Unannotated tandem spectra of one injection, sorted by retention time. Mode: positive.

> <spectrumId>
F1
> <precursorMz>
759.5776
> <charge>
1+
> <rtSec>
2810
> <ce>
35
No.	M/Z	Relative intensity
1	282.072	18
2	478.429	31
3	479.498	24
4	481.307	18
5	496.246	87
6	497.475	28
7	502.345	100
8	503.528	30
9	558.154	26
10	575.467	25
11	609.419	13
12	622.779	16
13	740.573	12
14	743.294	14

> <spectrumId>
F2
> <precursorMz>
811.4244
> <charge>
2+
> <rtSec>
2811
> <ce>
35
No.	M/Z	Relative intensity
1	666.626	15
2	679.823	10
3	680.546	62
4	722.779	17
5	723.552	7
6	736.781	100
7	737.579	39
8	788.340	13
9	789.103	9
10	793.596	10
11	1066.426	8
12	1164.489	8
13	1165.531	21
14	1222.531	8

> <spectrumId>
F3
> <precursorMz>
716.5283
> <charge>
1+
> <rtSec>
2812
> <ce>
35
No.	M/Z	Relative intensity
1	575.438	100

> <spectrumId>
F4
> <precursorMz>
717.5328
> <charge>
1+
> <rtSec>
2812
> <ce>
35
No.	M/Z	Relative intensity
1	575.559	15
2	576.437	100

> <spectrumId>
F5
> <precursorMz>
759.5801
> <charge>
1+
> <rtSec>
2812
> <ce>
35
No.	M/Z	Relative intensity
1	340.939	11
2	469.430	17
3	478.500	35
4	479.478	23
5	496.408	100
6	497.294	11
7	502.260	86
8	503.490	49
9	575.525	28
10	597.291	17
11	608.798	17
12	639.686	13
13	695.343	11
14	715.937	12

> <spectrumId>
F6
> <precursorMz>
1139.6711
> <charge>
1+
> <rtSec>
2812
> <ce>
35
No.	M/Z	Relative intensity
1	1010.428	5
2	1053.601	2
3	1081.534	100
4	1082.451	6
5	1111.534	3
6	1121.605	41
7	1122.642	2

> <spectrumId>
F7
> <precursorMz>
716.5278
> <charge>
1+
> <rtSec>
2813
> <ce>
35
No.	M/Z	Relative intensity
1	575.449	100

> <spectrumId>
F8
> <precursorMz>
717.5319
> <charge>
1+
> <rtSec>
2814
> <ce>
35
No.	M/Z	Relative intensity
1	575.730	19
2	576.570	100

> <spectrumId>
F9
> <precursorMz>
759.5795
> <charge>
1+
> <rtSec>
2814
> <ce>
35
No.	M/Z	Relative intensity
1	455.553	11
2	478.313	52
3	479.349	31
4	481.188	12
5	496.327	100
6	497.516	13
7	502.567	69
8	503.564	33
9	575.683	29
10	576.533	20
11	609.361	20
12	617.544	11
13	736.534	12
14	743.427	11

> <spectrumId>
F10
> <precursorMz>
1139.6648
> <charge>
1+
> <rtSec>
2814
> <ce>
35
No.	M/Z	Relative intensity
1	1010.430	3
2	1053.543	3
3	1081.561	100
4	1082.613	5
5	1111.528	3
6	1121.563	39

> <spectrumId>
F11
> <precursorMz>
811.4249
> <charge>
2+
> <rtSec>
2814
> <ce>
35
No.	M/Z	Relative intensity
1	666.275	13
2	679.950	15
3	680.665	41
4	722.939	12
5	728.027	7
6	736.930	100
7	737.941	5
8	788.319	11
9	788.989	8
10	793.689	9
11	1066.467	5
12	1164.433	6
13	1165.486	15
14	1222.522	6

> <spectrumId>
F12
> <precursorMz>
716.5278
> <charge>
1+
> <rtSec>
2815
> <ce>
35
No.	M/Z	Relative intensity
1	575.421	100

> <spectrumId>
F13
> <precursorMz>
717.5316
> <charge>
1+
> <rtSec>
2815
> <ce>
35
No.	M/Z	Relative intensity
1	575.756	16
2	576.479	100

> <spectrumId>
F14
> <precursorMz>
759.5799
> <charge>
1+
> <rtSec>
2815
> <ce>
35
No.	M/Z	Relative intensity
1	341.974	18
2	423.307	17
3	442.956	14
4	478.464	100
5	479.267	17
6	496.431	57
7	497.565	26
8	502.389	53
9	503.449	37
10	520.098	21
11	575.560	14
12	576.678	15
13	630.885	18
14	669.185	15

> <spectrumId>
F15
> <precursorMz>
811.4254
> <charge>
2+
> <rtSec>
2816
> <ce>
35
No.	M/Z	Relative intensity
1	666.475	10
2	680.197	37
3	680.934	14
4	722.731	9
5	723.481	4
6	727.986	4
7	736.895	100
8	788.447	17
9	793.664	8
10	1066.536	5
11	1164.666	8
12	1165.584	14
13	1166.635	4
14	1222.363	7

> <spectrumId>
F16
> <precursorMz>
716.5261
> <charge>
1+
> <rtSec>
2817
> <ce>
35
No.	M/Z	Relative intensity
1	575.440	100

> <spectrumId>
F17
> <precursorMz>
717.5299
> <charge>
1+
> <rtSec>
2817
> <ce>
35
No.	M/Z	Relative intensity
1	575.647	14
2	576.427	100

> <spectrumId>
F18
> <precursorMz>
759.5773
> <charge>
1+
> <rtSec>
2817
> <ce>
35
No.	M/Z	Relative intensity
1	401.327	12
2	429.055	14
3	478.539	27
4	496.411	47
5	497.379	41
6	502.396	100
7	503.524	69
8	504.756	16
9	575.671	46
10	580.557	12
11	630.962	13
12	661.419	28
13	715.321	15
14	740.111	11

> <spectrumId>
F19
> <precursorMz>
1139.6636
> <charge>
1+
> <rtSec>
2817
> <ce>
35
No.	M/Z	Relative intensity
1	1010.451	4
2	1053.664	3
3	1081.546	100
4	1082.573	4
5	1111.663	2
6	1121.584	40

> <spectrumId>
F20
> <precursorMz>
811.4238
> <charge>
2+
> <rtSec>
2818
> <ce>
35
No.	M/Z	Relative intensity
1	666.184	8
2	679.887	16
3	680.526	39
4	723.201	16
5	736.966	100
6	737.878	6
7	788.515	22
8	793.847	9
9	1065.356	4
10	1066.475	7
11	1164.751	8
12	1165.498	13
13	1166.604	5
14	1222.477	7

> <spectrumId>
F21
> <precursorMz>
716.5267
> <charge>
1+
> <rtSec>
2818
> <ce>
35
No.	M/Z	Relative intensity
1	575.389	100

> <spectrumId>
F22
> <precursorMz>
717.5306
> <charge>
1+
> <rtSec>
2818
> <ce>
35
No.	M/Z	Relative intensity
1	575.559	12
2	576.455	100

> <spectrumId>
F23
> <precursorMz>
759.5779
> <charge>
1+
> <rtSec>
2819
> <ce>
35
No.	M/Z	Relative intensity
1	320.160	11
2	430.153	13
3	465.360	12
4	478.478	29
5	480.683	10
6	496.444	33
7	497.170	14
8	502.336	100
9	503.552	65
10	504.200	11
11	506.104	10
12	575.690	38
13	576.538	22
14	630.816	21

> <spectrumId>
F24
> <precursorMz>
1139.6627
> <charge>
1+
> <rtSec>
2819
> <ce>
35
No.	M/Z	Relative intensity
1	1010.528	3
2	1053.467	3
3	1081.541	100
4	1082.518	3
5	1111.535	3
6	1121.551	38

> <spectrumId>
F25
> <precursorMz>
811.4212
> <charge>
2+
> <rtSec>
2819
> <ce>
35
No.	M/Z	Relative intensity
1	666.207	10
2	666.985	5
3	680.233	34
4	680.955	11
5	722.968	15
6	736.925	100
7	737.890	8
8	788.476	19
9	793.709	9
10	1066.464	6
11	1164.510	6
12	1165.537	15
13	1166.469	4
14	1222.569	8

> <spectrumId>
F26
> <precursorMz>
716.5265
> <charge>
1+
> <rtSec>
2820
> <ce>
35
No.	M/Z	Relative intensity
1	575.476	100

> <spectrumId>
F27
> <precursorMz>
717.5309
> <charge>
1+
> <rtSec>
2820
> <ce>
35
No.	M/Z	Relative intensity
1	576.371	100

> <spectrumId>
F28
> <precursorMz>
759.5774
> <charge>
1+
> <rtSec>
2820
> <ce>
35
No.	M/Z	Relative intensity
1	420.385	27
2	430.229	18
3	445.844	18
4	478.467	96
5	479.524	38
6	496.240	100
7	502.500	92
8	503.491	25
9	520.286	22
10	553.319	21
11	617.555	19
12	618.594	40
13	630.587	19
14	715.765	32

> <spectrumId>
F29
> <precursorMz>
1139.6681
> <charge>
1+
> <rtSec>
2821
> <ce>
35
No.	M/Z	Relative intensity
1	914.377	2
2	1010.586	3
3	1053.448	3
4	1081.550	100
5	1082.665	4
6	1111.634	3
7	1121.554	41
8	1122.492	3

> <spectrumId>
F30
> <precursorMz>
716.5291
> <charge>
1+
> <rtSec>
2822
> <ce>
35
No.	M/Z	Relative intensity
1	575.442	100

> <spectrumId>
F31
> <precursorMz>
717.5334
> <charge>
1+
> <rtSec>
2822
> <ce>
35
No.	M/Z	Relative intensity
1	575.737	18
2	576.475	100

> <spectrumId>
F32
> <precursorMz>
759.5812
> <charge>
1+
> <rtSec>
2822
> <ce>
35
No.	M/Z	Relative intensity
1	443.663	18
2	471.488	11
3	478.452	100
4	479.491	26
5	496.362	48
6	497.126	29
7	502.344	94
8	503.317	62
9	520.153	26
10	553.209	67
11	574.461	31
12	630.852	14
13	705.686	22
14	741.512	23

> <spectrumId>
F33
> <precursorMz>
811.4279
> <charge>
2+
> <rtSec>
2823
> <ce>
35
No.	M/Z	Relative intensity
1	666.626	10
2	680.258	47
3	680.967	13
4	722.781	12
5	727.982	6
6	736.787	100
7	737.482	32
8	788.526	24
9	793.697	8
10	1066.437	6
11	1164.654	10
12	1165.562	15
13	1166.606	6
14	1222.550	8

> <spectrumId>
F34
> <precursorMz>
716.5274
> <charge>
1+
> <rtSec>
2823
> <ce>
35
No.	M/Z	Relative intensity
1	575.424	100

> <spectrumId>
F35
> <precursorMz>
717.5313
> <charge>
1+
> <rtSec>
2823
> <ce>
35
No.	M/Z	Relative intensity
1	575.580	12
2	576.441	100

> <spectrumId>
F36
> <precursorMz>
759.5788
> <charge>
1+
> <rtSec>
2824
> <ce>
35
No.	M/Z	Relative intensity
1	456.233	9
2	478.291	74
3	496.438	86
4	497.360	47
5	502.444	100
6	503.571	80
7	520.448	19
8	574.599	21
9	576.515	34
10	578.190	10
11	587.355	26
12	593.613	13
13	700.307	16
14	743.535	46

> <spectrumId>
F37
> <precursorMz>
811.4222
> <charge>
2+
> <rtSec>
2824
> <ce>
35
No.	M/Z	Relative intensity
1	666.220	9
2	680.243	42
3	680.963	13
4	723.041	13
5	728.050	6
6	736.328	8
7	736.993	100
8	788.489	20
9	793.592	7
10	1066.490	5
11	1164.771	9
12	1165.568	13
13	1166.375	7
14	1222.577	7

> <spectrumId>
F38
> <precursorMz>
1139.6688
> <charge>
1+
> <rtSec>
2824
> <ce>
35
No.	M/Z	Relative intensity
1	1010.494	4
2	1053.633	3
3	1081.557	100
4	1082.658	5
5	1111.543	2
6	1121.575	40

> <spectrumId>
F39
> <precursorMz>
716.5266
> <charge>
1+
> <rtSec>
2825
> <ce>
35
No.	M/Z	Relative intensity
1	575.408	100

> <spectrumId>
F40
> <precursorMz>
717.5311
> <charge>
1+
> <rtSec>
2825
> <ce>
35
No.	M/Z	Relative intensity
1	575.596	14
2	576.417	100

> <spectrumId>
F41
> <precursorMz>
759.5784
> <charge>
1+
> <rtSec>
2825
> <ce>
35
No.	M/Z	Relative intensity
1	478.227	100
2	479.472	31
3	496.287	21
4	497.330	46
5	502.269	89
6	503.407	49
7	543.609	14
8	575.849	11
9	576.573	7
10	577.732	18
11	597.343	10
12	630.994	85
13	661.720	25
14	741.531	9

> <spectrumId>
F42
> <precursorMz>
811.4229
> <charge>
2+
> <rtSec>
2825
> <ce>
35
No.	M/Z	Relative intensity
1	666.239	9
2	680.384	46
3	681.397	4
4	722.954	11
5	736.889	100
6	737.926	6
7	788.357	15
8	789.120	5
9	793.982	6
10	1066.519	6
11	1164.504	6
12	1165.493	16
13	1166.483	5
14	1222.477	6

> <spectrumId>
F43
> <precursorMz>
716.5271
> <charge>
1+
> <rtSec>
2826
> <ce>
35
No.	M/Z	Relative intensity
1	575.434	100

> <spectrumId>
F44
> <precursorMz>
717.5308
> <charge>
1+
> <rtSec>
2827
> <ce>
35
No.	M/Z	Relative intensity
1	575.863	33
2	576.464	100

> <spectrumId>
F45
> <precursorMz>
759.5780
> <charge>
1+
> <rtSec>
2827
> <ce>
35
No.	M/Z	Relative intensity
1	284.356	56
2	381.331	21
3	478.350	98
4	479.465	70
5	496.252	89
6	497.418	58
7	502.203	100
8	503.444	83
9	519.833	38
10	575.467	33
11	622.458	23
12	699.885	24
13	701.024	90
14	715.133	44

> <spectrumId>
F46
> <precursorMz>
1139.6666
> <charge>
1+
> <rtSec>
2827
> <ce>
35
No.	M/Z	Relative intensity
1	1010.509	4
2	1053.537	2
3	1081.586	100
4	1082.580	4
5	1111.557	3
6	1121.543	41

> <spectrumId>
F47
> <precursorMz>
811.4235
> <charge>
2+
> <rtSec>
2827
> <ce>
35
No.	M/Z	Relative intensity
1	666.236	16
2	680.258	48
3	680.999	15
4	722.927	16
5	736.715	100
6	737.479	43
7	788.561	19
8	793.258	6
9	794.042	11
10	1066.538	7
11	1164.464	8
12	1165.467	18
13	1166.583	6
14	1222.534	7

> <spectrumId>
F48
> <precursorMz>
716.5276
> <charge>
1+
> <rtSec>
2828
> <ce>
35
No.	M/Z	Relative intensity
1	575.392	100

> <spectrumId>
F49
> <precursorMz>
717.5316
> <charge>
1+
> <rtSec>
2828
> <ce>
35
No.	M/Z	Relative intensity
1	575.722	16
2	576.483	100

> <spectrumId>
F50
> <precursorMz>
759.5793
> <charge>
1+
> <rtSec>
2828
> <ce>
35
No.	M/Z	Relative intensity
1	418.473	14
2	478.663	14
3	496.495	69
4	497.359	28
5	502.427	100
6	503.383	20
7	521.717	7
8	573.847	12
9	575.354	11
10	601.855	42
11	618.368	14
12	629.656	9
13	630.853	23
14	700.972	15

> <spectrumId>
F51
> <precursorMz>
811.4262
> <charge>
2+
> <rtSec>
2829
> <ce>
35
No.	M/Z	Relative intensity
1	666.232	14
2	679.809	12
3	680.465	60
4	722.848	16
5	728.054	9
6	736.774	100
7	737.484	35
8	788.517	25
9	794.126	9
10	802.135	7
11	1066.504	7
12	1164.630	11
13	1165.542	20
14	1222.485	10

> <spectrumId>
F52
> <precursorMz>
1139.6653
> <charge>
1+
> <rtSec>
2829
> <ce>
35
No.	M/Z	Relative intensity
1	1010.495	4
2	1053.573	3
3	1081.530	100
4	1082.501	3
5	1111.523	3
6	1121.612	38

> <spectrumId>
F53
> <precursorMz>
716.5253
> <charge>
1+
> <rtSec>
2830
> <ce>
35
No.	M/Z	Relative intensity
1	575.415	100

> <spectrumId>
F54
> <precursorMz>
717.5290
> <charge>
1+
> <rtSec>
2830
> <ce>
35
No.	M/Z	Relative intensity
1	576.349	100

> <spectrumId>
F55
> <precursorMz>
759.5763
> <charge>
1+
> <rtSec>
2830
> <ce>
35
No.	M/Z	Relative intensity
1	281.327	12
2	391.155	11
3	417.399	7
4	437.344	7
5	458.741	7
6	478.323	35
7	479.491	14
8	497.464	41
9	502.234	100
10	503.427	34
11	520.196	9
12	521.260	10
13	573.215	6
14	630.288	10

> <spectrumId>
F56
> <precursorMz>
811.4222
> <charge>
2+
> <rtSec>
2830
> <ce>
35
No.	M/Z	Relative intensity
1	666.216	11
2	666.932	6
3	680.429	57
4	722.698	9
5	736.925	100
6	737.953	6
7	788.378	13
8	789.093	6
9	793.565	7
10	1066.525	6
11	1164.440	5
12	1165.503	16
13	1166.608	5
14	1222.524	7

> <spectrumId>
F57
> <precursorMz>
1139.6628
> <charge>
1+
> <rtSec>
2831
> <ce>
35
No.	M/Z	Relative intensity
1	1010.428	4
2	1053.507	3
3	1081.565	100
4	1082.613	4
5	1111.502	3
6	1121.570	40
7	1122.593	2

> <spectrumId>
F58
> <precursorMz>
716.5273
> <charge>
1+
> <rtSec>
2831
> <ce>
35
No.	M/Z	Relative intensity
1	575.440	100

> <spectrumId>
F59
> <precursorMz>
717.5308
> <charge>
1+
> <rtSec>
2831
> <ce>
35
No.	M/Z	Relative intensity
1	576.366	100

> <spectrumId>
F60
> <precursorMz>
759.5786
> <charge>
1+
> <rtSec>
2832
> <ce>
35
No.	M/Z	Relative intensity
1	285.152	10
2	415.217	6
3	419.430	11
4	478.450	52
5	481.425	7
6	496.250	100
7	497.382	15
8	502.305	93
9	503.119	37
10	520.483	34
11	521.479	13
12	523.371	7
13	541.233	10
14	731.413	6

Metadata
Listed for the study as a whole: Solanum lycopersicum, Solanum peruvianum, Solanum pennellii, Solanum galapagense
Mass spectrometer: LTQ-FT (Thermo Fisher Scientific)
Sample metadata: tissue: fruit; cultivar: LA1777; organism: Solanum habrochaites
Title: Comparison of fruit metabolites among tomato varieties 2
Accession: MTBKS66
